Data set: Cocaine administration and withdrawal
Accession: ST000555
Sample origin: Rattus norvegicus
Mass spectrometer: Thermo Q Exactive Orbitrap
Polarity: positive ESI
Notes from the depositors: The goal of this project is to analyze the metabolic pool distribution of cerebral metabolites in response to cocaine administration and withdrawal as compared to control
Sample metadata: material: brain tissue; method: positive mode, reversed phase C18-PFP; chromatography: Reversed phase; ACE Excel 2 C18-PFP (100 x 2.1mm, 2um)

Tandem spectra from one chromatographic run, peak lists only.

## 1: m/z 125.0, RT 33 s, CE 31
115.2	999
97.3	102
98.2	74
85.0	72
103.1	61
82.2	46

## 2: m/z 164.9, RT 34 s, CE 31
147.1	999
146.0	799
131.9	666
134.0	300
137.1	236
121.2	233
118.0	230
133.0	229
123.2	162
136.1	134
119.2	114
117.2	100
165.0	76
108.1	66
135.2	62
107.2	56
148.1	47

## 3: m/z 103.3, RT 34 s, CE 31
86.1	999
85.1	61

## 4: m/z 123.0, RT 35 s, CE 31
81.2	999
95.2	568
79.0	217
94.1	201
123.2	140
104.1	125
105.1	113
57.1	111
67.1	103
103.4	94
77.1	51
106.1	48

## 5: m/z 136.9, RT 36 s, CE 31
118.0	999
119.1	837
95.1	520
81.1	447
109.1	413
93.0	280
94.2	173
91.1	172
108.1	153
117.2	135
128.6	96
100.1	95
137.1	71
110.2	69
103.3	68
92.2	60
67.3	48
101.3	45

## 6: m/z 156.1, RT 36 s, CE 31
110.1	999

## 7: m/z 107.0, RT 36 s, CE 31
89.0	999
88.0	149
107.1	98
87.1	40

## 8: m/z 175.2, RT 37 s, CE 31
158.1	999
157.1	821
60.1	508
116.1	507
130.2	391
70.2	53
112.2	51
114.1	50

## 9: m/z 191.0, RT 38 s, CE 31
123.0	999

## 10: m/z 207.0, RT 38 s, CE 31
122.9	999

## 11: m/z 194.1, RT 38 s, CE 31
125.0	999
176.2	47

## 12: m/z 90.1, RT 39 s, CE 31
72.1	999

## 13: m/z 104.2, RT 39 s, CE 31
60.2	999
104.2	478

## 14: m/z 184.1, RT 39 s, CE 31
86.1	999
125.0	262
60.1	132
166.1	48

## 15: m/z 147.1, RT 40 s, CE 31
130.1	999

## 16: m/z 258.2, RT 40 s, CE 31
104.1	999

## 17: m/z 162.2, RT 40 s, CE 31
103.0	999
60.1	943
102.3	361
85.1	76
104.2	40

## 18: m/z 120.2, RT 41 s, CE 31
102.1	999
74.1	963

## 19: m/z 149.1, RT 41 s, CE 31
130.0	999
102.1	196
131.1	110

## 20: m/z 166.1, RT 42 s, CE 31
75.1	999
149.0	678
74.1	339
147.9	79
131.0	66
56.1	60
102.1	47

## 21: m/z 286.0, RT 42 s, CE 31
268.0	999

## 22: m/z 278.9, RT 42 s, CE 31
260.9	999
243.1	127
221.2	79

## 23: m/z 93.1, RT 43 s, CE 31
75.2	999
57.2	80

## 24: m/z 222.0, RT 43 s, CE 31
204.1	999

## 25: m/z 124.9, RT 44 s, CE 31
97.2	999
107.2	619
96.2	298
81.1	260
84.1	235
82.1	186
109.2	153
79.1	150
93.1	119
98.1	110
106.0	101
68.2	95
80.0	88
108.2	66
57.1	53
69.3	52

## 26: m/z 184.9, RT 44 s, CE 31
93.1	999

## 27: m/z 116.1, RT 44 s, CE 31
70.1	999

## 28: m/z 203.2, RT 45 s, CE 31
158.1	999
116.1	573
88.1	387
172.1	92
159.2	71
115.1	64
70.2	60
133.2	53

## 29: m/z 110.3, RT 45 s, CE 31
82.0	999
83.0	756
93.1	726
69.4	178

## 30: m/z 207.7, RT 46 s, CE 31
162.2	999
189.1	734
190.1	695
88.1	645
164.2	384
133.2	383
134.2	260
159.0	245
179.1	245
109.1	215
147.1	208
151.2	191
207.3	175
163.1	173
105.2	163
180.2	160
161.2	142
191.1	124
165.1	116
104.2	115
176.2	90
84.1	89
186.7	87
156.2	84
171.2	80
136.2	72
144.2	66
149.2	60
145.9	56
175.0	53
99.1	52
116.3	51
123.2	50
198.1	49
177.4	48
178.3	45

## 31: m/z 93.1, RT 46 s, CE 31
75.1	999
57.2	74

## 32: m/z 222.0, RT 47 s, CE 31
204.0	999

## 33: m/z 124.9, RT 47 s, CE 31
97.1	999
107.1	702
106.0	410
81.2	293
96.4	256
108.0	241
69.2	192
83.2	185
82.2	173
125.2	154
95.3	130
68.1	117
98.1	115
79.3	112
109.2	89
84.0	85
67.1	78

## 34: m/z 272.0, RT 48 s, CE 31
254.9	999
93.2	56

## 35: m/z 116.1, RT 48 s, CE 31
70.1	999

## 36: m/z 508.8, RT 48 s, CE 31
255.1	999
254.4	441
416.2	312
416.9	245
490.7	102
346.6	95
345.9	73
490.1	71
447.1	59
325.2	50
171.0	48
347.2	44
463.4	44
405.3	44
291.0	40

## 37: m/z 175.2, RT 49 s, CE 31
112.1	999
129.0	746
157.0	233
70.1	45

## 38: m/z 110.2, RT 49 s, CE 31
93.1	999
82.2	59
67.2	57

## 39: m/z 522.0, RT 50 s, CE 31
486.6	999
324.9	548
504.6	92
485.6	63

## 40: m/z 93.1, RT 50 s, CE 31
75.2	999
57.1	67
